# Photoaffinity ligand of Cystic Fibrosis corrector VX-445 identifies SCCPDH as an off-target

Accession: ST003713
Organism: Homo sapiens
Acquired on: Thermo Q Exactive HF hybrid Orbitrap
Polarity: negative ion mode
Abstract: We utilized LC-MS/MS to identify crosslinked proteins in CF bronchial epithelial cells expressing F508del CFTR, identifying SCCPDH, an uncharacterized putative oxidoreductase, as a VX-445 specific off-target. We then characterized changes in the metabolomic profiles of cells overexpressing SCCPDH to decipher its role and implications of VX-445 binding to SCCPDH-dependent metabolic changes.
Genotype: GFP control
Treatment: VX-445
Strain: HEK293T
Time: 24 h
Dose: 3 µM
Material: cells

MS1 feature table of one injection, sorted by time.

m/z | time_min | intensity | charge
103.920 | 1.97 | 2.0e5 | -
248.922 | 1.97 | 9.0e4 | -
186.905 | 1.97 | 3.2e4 | -
374.989 | 1.97 | 2.2e4 | -
165.019 | 1.98 | 5.2e4 | -
159.886 | 1.98 | 5.0e4 | -
136.862 | 1.98 | 5.0e4 | -
212.997 | 1.98 | 2.1e4 | -
239.903 | 1.98 | 2.0e5 | -
265.912 | 1.98 | 3.7e4 | -
549.018 | 1.98 | 2.3e4 | -
555.009 | 1.98 | 2.2e4 | -
161.913 | 1.99 | 7.5e4 | -
213.916 | 1.99 | 6.9e4 | -
193.910 | 1.99 | 3.7e4 | -
93.046 | 1.99 | 1.6e5 | -
247.898 | 1.99 | 4.5e4 | -
244.897 | 1.99 | 1.4e5 | -
149.912 | 1.99 | 3.9e4 | -
336.879 | 1.99 | 3.4e4 | -
324.993 | 1.99 | 2.4e4 | -
246.895 | 2.00 | 9.6e4 | -
240.902 | 2.00 | 2.1e5 | 1
336.993 | 2.00 | 3.9e4 | -
244.903 | 2.00 | 2.5e4 | -
246.892 | 2.00 | 2.5e4 | -
497.168 | 2.01 | 4.5e4 | -
243.906 | 2.01 | 4.1e4 | -
249.849 | 2.01 | 2.4e4 | -
231.943 | 2.02 | 4.5e4 | -
242.896 | 2.02 | 3.3e4 | -
197.906 | 2.02 | 3.2e4 | -
209.949 | 2.02 | 2.8e4 | -
106.040 | 2.02 | 1.8e5 | -
134.894 | 2.02 | 3.7e4 | -
316.921 | 2.02 | 3.0e4 | -
103.920 | 2.03 | 1.9e5 | -
245.903 | 2.03 | 9.3e4 | -
590.381 | 2.04 | 4.3e4 | 1
243.909 | 2.04 | 2.6e4 | -
157.050 | 2.04 | 2.3e4 | -
170.883 | 2.06 | 2.9e4 | -
310.967 | 2.06 | 2.3e4 | -
168.886 | 2.06 | 9.3e4 | -
503.016 | 2.06 | 2.2e4 | -
216.877 | 2.07 | 1.5e5 | -
212.884 | 2.07 | 3.2e4 | -
124.890 | 2.07 | 2.9e4 | -
224.908 | 2.07 | 2.7e4 | -
186.897 | 2.07 | 2.7e4 | -
106.040 | 2.07 | 9.4e4 | -
218.103 | 2.07 | 9.3e4 | -
122.893 | 2.08 | 9.5e4 | -
216.877 | 2.08 | 1.4e5 | -
181.050 | 2.08 | 7.2e4 | -
216.880 | 2.08 | 2.1e4 | -
187.860 | 2.10 | 1.0e5 | -
106.041 | 2.10 | 8.2e4 | -
189.858 | 2.10 | 7.3e4 | -
143.864 | 2.10 | 2.6e4 | -
400.014 | 2.11 | 3.2e4 | -
141.867 | 2.11 | 4.6e4 | -
197.807 | 2.12 | 6.0e4 | -
195.810 | 2.12 | 4.4e4 | -
199.805 | 2.12 | 2.8e4 | -
106.040 | 2.13 | 9.0e4 | -
322.077 | 2.13 | 2.8e4 | -
303.081 | 2.13 | 4.0e4 | -
146.082 | 2.13 | 3.0e4 | -
370.995 | 2.13 | 2.6e4 | -
188.092 | 2.13 | 1.2e5 | 1
307.096 | 2.13 | 2.4e4 | -
103.040 | 2.14 | 9.0e4 | -
437.214 | 2.14 | 7.5e4 | -
160.935 | 2.14 | 5.1e4 | -
80.965 | 2.14 | 3.0e4 | -
332.096 | 2.14 | 2.7e4 | -
333.092 | 2.14 | 2.5e4 | -
88.040 | 2.15 | 2.9e4 | -
152.116 | 2.15 | 2.8e4 | -
445.200 | 2.15 | 2.2e4 | -
334.110 | 2.15 | 2.1e4 | -
288.107 | 2.15 | 7.9e4 | -
286.091 | 2.15 | 5.1e4 | -
177.018 | 2.15 | 2.5e4 | -
144.066 | 2.15 | 2.2e4 | -
243.103 | 2.16 | 7.0e4 | -
332.114 | 2.16 | 5.1e4 | -
226.089 | 2.16 | 2.2e4 | -
331.117 | 2.16 | 4.2e4 | -
287.110 | 2.16 | 3.8e4 | -
129.036 | 2.16 | 2.8e4 | -
106.041 | 2.17 | 1.0e5 | -
217.050 | 2.17 | 3.9e4 | -
216.054 | 2.17 | 3.0e4 | -
179.014 | 2.18 | 5.2e4 | -
192.928 | 2.18 | 2.9e4 | -
106.041 | 2.19 | 9.0e4 | -
203.015 | 2.19 | 1.3e5 | -
135.010 | 2.19 | 1.1e5 | -
202.019 | 2.20 | 1.6e5 | -
222.025 | 2.20 | 2.5e4 | -
133.009 | 2.21 | 3.7e4 | -
164.983 | 2.21 | 2.7e4 | -
195.026 | 2.21 | 2.3e4 | -
207.018 | 2.22 | 3.9e4 | -
135.010 | 2.22 | 1.3e5 | -
220.026 | 2.22 | 4.8e4 | -
187.003 | 2.22 | 2.2e4 | -
307.041 | 2.23 | 3.0e4 | -
177.018 | 2.23 | 9.8e4 | -
217.034 | 2.23 | 9.3e4 | -
261.042 | 2.23 | 9.0e4 | -
176.038 | 2.23 | 8.1e4 | -
247.023 | 2.23 | 7.0e4 | -
175.020 | 2.23 | 6.8e4 | -
176.022 | 2.23 | 6.5e4 | -
216.038 | 2.23 | 2.3e4 | -
150.026 | 2.24 | 4.6e4 | -
206.017 | 2.24 | 4.4e4 | -
116.999 | 2.24 | 3.9e4 | -
106.041 | 2.24 | 3.7e4 | -
318.028 | 2.24 | 2.4e4 | -
130.016 | 2.24 | 2.0e5 | -
218.031 | 2.24 | 1.7e5 | 1
262.038 | 2.24 | 1.5e5 | -
263.034 | 2.24 | 9.3e4 | -
260.045 | 2.24 | 3.2e4 | -
161.006 | 2.24 | 3.0e4 | -
175.025 | 2.24 | 2.3e4 | -
245.030 | 2.24 | 4.3e4 | -
173.027 | 2.24 | 2.5e4 | -
187.941 | 2.24 | 2.1e4 | -
208.991 | 2.24 | 2.1e4 | -
231.016 | 2.25 | 4.7e4 | -
246.031 | 2.25 | 2.3e4 | -
151.022 | 2.25 | 9.3e4 | -
305.049 | 2.25 | 3.9e4 | -
231.010 | 2.25 | 2.4e4 | -
157.050 | 2.25 | 2.1e4 | -
232.012 | 2.26 | 2.1e5 | 1
133.991 | 2.26 | 1.6e5 | -
219.027 | 2.26 | 1.4e5 | -
201.022 | 2.26 | 8.2e4 | -
174.024 | 2.26 | 6.7e4 | -
166.050 | 2.26 | 6.0e4 | -
306.045 | 2.26 | 5.2e4 | -
274.021 | 2.26 | 3.5e4 | -
134.013 | 2.26 | 3.2e4 | -
206.021 | 2.26 | 2.7e4 | -
135.010 | 2.26 | 1.3e5 | -
89.005 | 2.26 | 1.2e5 | -
157.015 | 2.26 | 1.1e5 | -
246.026 | 2.26 | 9.0e4 | -
221.026 | 2.26 | 8.5e4 | -
277.016 | 2.26 | 5.2e4 | -
103.024 | 2.26 | 4.7e4 | -
290.033 | 2.26 | 3.0e4 | -
230.014 | 2.26 | 2.9e4 | -
304.052 | 2.26 | 2.2e4 | -
573.391 | 2.27 | 1.8e5 | -
106.040 | 2.27 | 1.7e5 | -
247.028 | 2.27 | 1.3e5 | -
526.166 | 2.27 | 1.1e5 | 1
329.191 | 2.27 | 3.1e4 | -
275.037 | 2.27 | 2.8e4 | -
206.013 | 2.27 | 2.3e4 | -
132.015 | 2.27 | 1.3e5 | -
276.019 | 2.27 | 4.9e4 | -
73.029 | 2.27 | 3.9e4 | -
275.018 | 2.27 | 2.9e4 | -
274.040 | 2.27 | 2.9e4 | -
229.037 | 2.27 | 2.2e4 | -
231.029 | 2.28 | 1.1e5 | -
129.020 | 2.28 | 4.9e4 | -
230.033 | 2.28 | 8.4e4 | -
574.394 | 2.28 | 5.1e4 | 1
221.023 | 2.29 | 3.5e4 | -
202.019 | 2.29 | 2.0e5 | -
106.040 | 2.29 | 1.9e5 | -
88.009 | 2.29 | 2.8e4 | -
116.034 | 2.30 | 6.1e4 | -
93.046 | 2.30 | 2.5e4 | -
205.020 | 2.30 | 2.5e4 | -
98.025 | 2.30 | 2.2e4 | -
87.009 | 2.30 | 2.8e4 | -
207.009 | 2.31 | 2.9e4 | -
137.035 | 2.31 | 3.3e4 | -
220.065 | 2.31 | 2.8e4 | -
135.010 | 2.32 | 1.2e5 | -
124.121 | 2.33 | 5.9e4 | -
167.127 | 2.33 | 2.3e4 | -
136.862 | 2.34 | 3.1e4 | -
138.987 | 2.35 | 2.3e4 | -
179.014 | 2.37 | 5.2e4 | -
259.061 | 2.37 | 2.8e4 | -
134.013 | 2.37 | 2.3e4 | -
106.041 | 2.39 | 1.6e5 | -
178.018 | 2.39 | 4.2e4 | -
171.046 | 2.39 | 2.8e4 | -
160.841 | 2.39 | 4.5e4 | -
132.012 | 2.39 | 2.7e4 | -
162.838 | 2.40 | 4.2e4 | -
173.045 | 2.41 | 6.5e4 | -
161.025 | 2.41 | 5.4e4 | -
246.045 | 2.42 | 5.6e4 | -
247.042 | 2.42 | 4.2e4 | -
159.027 | 2.42 | 1.6e5 | -
201.042 | 2.42 | 1.0e5 | -
171.946 | 2.42 | 5.3e4 | -
204.034 | 2.42 | 4.1e4 | -
187.941 | 2.42 | 3.2e4 | -
133.031 | 2.43 | 1.1e5 | -
158.031 | 2.43 | 8.9e4 | -
237.005 | 2.43 | 7.8e4 | -
177.038 | 2.43 | 6.5e4 | -
259.044 | 2.43 | 4.1e4 | -
179.033 | 2.43 | 3.8e4 | -
176.041 | 2.43 | 2.9e4 | -
132.034 | 2.43 | 2.5e4 | -
178.037 | 2.43 | 2.4e4 | -
275.056 | 2.43 | 7.6e4 | -
274.060 | 2.43 | 5.1e4 | -
236.009 | 2.43 | 3.6e4 | -
145.050 | 2.44 | 6.9e4 | -
231.049 | 2.44 | 5.0e4 | -
230.052 | 2.44 | 2.3e4 | -
233.044 | 2.44 | 1.3e5 | -
106.040 | 2.44 | 7.3e4 | -
232.048 | 2.44 | 6.1e4 | -
160.029 | 2.45 | 8.5e4 | -
133.050 | 2.45 | 2.3e4 | -
116.023 | 2.45 | 4.3e4 | -
774.531 | 2.45 | 3.1e4 | -
499.021 | 2.45 | 2.8e4 | -
223.019 | 2.45 | 2.3e4 | -
233.004 | 2.45 | 2.3e4 | -
207.004 | 2.46 | 3.2e4 | -
565.012 | 2.46 | 2.5e4 | -
283.030 | 2.46 | 2.4e4 | -
786.531 | 2.46 | 6.7e4 | -
305.023 | 2.46 | 3.4e4 | -
597.018 | 2.46 | 3.2e4 | -
448.180 | 2.47 | 1.1e5 | -
134.030 | 2.47 | 6.2e4 | -
202.041 | 2.47 | 5.6e4 | -
135.026 | 2.47 | 1.8e5 | -
321.018 | 2.47 | 3.8e4 | -
447.184 | 2.48 | 7.4e4 | -
188.949 | 2.48 | 6.6e4 | -
187.674 | 2.48 | 4.5e4 | -
186.412 | 2.48 | 4.1e4 | -
787.534 | 2.48 | 3.0e4 | -
89.232 | 2.48 | 1.8e5 | -
760.515 | 2.48 | 1.6e5 | -
144.959 | 2.48 | 5.0e4 | -
789.549 | 2.48 | 3.5e4 | -
232.975 | 2.48 | 1.9e5 | -
234.976 | 2.48 | 9.4e4 | -
333.018 | 2.48 | 5.0e4 | -
420.149 | 2.48 | 4.4e4 | -
298.996 | 2.48 | 2.7e4 | -
341.004 | 2.49 | 9.1e4 | -
217.012 | 2.49 | 4.0e4 | -
231.967 | 2.49 | 1.6e5 | -
351.008 | 2.49 | 6.5e4 | -
325.007 | 2.49 | 6.2e4 | -
465.018 | 2.49 | 4.5e4 | -
323.007 | 2.50 | 8.8e4 | -
308.998 | 2.50 | 7.0e4 | -
886.555 | 2.50 | 9.7e4 | -
259.001 | 2.50 | 8.8e4 | -
761.518 | 2.50 | 6.6e4 | -
375.091 | 2.50 | 6.5e4 | -
192.998 | 2.51 | 9.8e4 | -
485.338 | 2.51 | 5.2e4 | -
205.052 | 2.51 | 4.8e4 | -
71.014 | 2.51 | 1.8e5 | -
291.007 | 2.51 | 1.0e5 | -
221.012 | 2.52 | 1.0e5 | -
483.009 | 2.52 | 4.4e4 | -
885.552 | 2.53 | 1.5e5 | -
226.994 | 2.53 | 6.4e4 | -
391.001 | 2.53 | 4.4e4 | -
162.982 | 2.53 | 4.3e4 | -
103.003 | 2.53 | 6.9e4 | -
144.959 | 2.53 | 4.7e4 | -
94.995 | 2.53 | 4.7e4 | -
455.014 | 2.53 | 4.4e4 | -
135.026 | 2.54 | 1.8e5 | -
789.550 | 2.54 | 7.2e4 | -
401.005 | 2.54 | 4.7e4 | -
323.013 | 2.54 | 7.0e4 | -
244.968 | 2.54 | 6.5e4 | -
117.018 | 2.54 | 6.3e4 | -
339.008 | 2.54 | 5.9e4 | -
300.991 | 2.54 | 5.1e4 | -
192.989 | 2.54 | 4.4e4 | -
233.004 | 2.54 | 3.8e4 | -
269.005 | 2.54 | 2.9e4 | -
155.951 | 2.55 | 8.0e4 | -
423.007 | 2.55 | 5.7e4 | -
270.976 | 2.55 | 4.9e4 | -
495.028 | 2.55 | 2.9e4 | -
503.016 | 2.55 | 2.9e4 | -
229.952 | 2.55 | 1.2e5 | -
319.002 | 2.55 | 5.2e4 | -
250.995 | 2.55 | 4.6e4 | -
154.992 | 2.55 | 3.6e4 | -
373.010 | 2.55 | 8.1e4 | -
188.949 | 2.55 | 7.0e4 | -
469.029 | 2.55 | 3.9e4 | -
223.020 | 2.55 | 3.2e4 | -
431.016 | 2.56 | 3.7e4 | -
202.993 | 2.56 | 3.2e4 | -
264.991 | 2.56 | 3.2e4 | -
217.011 | 2.56 | 3.0e4 | -
267.010 | 2.56 | 2.9e4 | -
236.971 | 2.56 | 2.7e4 | -
788.546 | 2.56 | 1.1e5 | -
355.020 | 2.56 | 7.8e4 | -
252.088 | 2.56 | 6.6e4 | -
405.017 | 2.56 | 6.1e4 | -
288.986 | 2.56 | 5.8e4 | -
180.989 | 2.56 | 5.8e4 | -
888.571 | 2.56 | 5.1e4 | -
419.032 | 2.56 | 4.5e4 | -
247.000 | 2.56 | 3.5e4 | -
315.007 | 2.56 | 3.3e4 | -
244.985 | 2.56 | 2.4e4 | -
206.988 | 2.57 | 4.0e4 | -
418.996 | 2.57 | 3.7e4 | -
304.987 | 2.57 | 3.4e4 | -
235.000 | 2.57 | 3.3e4 | -
430.996 | 2.57 | 3.0e4 | -
465.018 | 2.57 | 4.7e4 | -
239.003 | 2.57 | 4.5e4 | -
208.984 | 2.57 | 3.9e4 | -
285.000 | 2.57 | 3.3e4 | -
545.025 | 2.57 | 2.9e4 | -
435.007 | 2.57 | 2.7e4 | -
174.998 | 2.57 | 2.6e4 | -
331.022 | 2.57 | 2.5e4 | -
447.009 | 2.57 | 2.5e4 | -
216.992 | 2.58 | 2.2e4 | -
100.933 | 2.58 | 6.0e4 | -
481.013 | 2.58 | 4.8e4 | -
117.018 | 2.58 | 4.6e4 | -
224.999 | 2.58 | 3.2e4 | -
244.971 | 2.58 | 2.8e4 | -
384.994 | 2.58 | 2.7e4 | -
559.022 | 2.58 | 2.7e4 | -
346.997 | 2.58 | 2.4e4 | -
515.015 | 2.59 | 3.3e4 | -
128.996 | 2.59 | 3.0e4 | -
194.993 | 2.59 | 2.9e4 | -
403.001 | 2.59 | 2.9e4 | -
91.031 | 2.59 | 2.7e4 | -
168.066 | 2.59 | 1.4e5 | -
301.012 | 2.59 | 3.6e4 | -
451.039 | 2.59 | 3.3e4 | -
241.973 | 2.59 | 2.7e4 | -
527.035 | 2.59 | 2.6e4 | -
521.006 | 2.59 | 2.3e4 | -
232.932 | 2.59 | 2.1e4 | -
887.568 | 2.59 | 9.1e4 | -
99.926 | 2.59 | 7.4e4 | -
386.990 | 2.59 | 3.2e4 | -
365.024 | 2.59 | 2.8e4 | -
148.990 | 2.59 | 2.3e4 | -
336.993 | 2.60 | 4.7e4 | -
501.000 | 2.60 | 3.2e4 | -
453.018 | 2.60 | 3.0e4 | -
185.003 | 2.60 | 2.2e4 | -
162.998 | 2.60 | 4.6e4 | -
317.023 | 2.60 | 2.8e4 | -
305.003 | 2.60 | 2.4e4 | -
497.007 | 2.60 | 2.1e4 | -
276.991 | 2.61 | 4.4e4 | -
417.017 | 2.61 | 3.6e4 | -
164.996 | 2.61 | 2.9e4 | -
187.048 | 2.61 | 1.6e5 | -
307.002 | 2.61 | 4.5e4 | -
150.055 | 2.61 | 3.8e4 | -
411.009 | 2.61 | 3.3e4 | -
348.993 | 2.61 | 3.0e4 | -
304.987 | 2.61 | 2.9e4 | -
255.026 | 2.61 | 2.8e4 | -
212.997 | 2.61 | 2.7e4 | -
611.035 | 2.61 | 2.7e4 | -
285.017 | 2.61 | 2.5e4 | -
196.984 | 2.61 | 2.3e4 | -
481.030 | 2.61 | 2.2e4 | -
213.004 | 2.61 | 2.2e4 | -
499.004 | 2.62 | 2.8e4 | -
501.019 | 2.62 | 2.8e4 | -
220.984 | 2.62 | 2.7e4 | -
579.028 | 2.62 | 2.7e4 | -
475.022 | 2.62 | 2.6e4 | -
413.005 | 2.62 | 2.6e4 | -
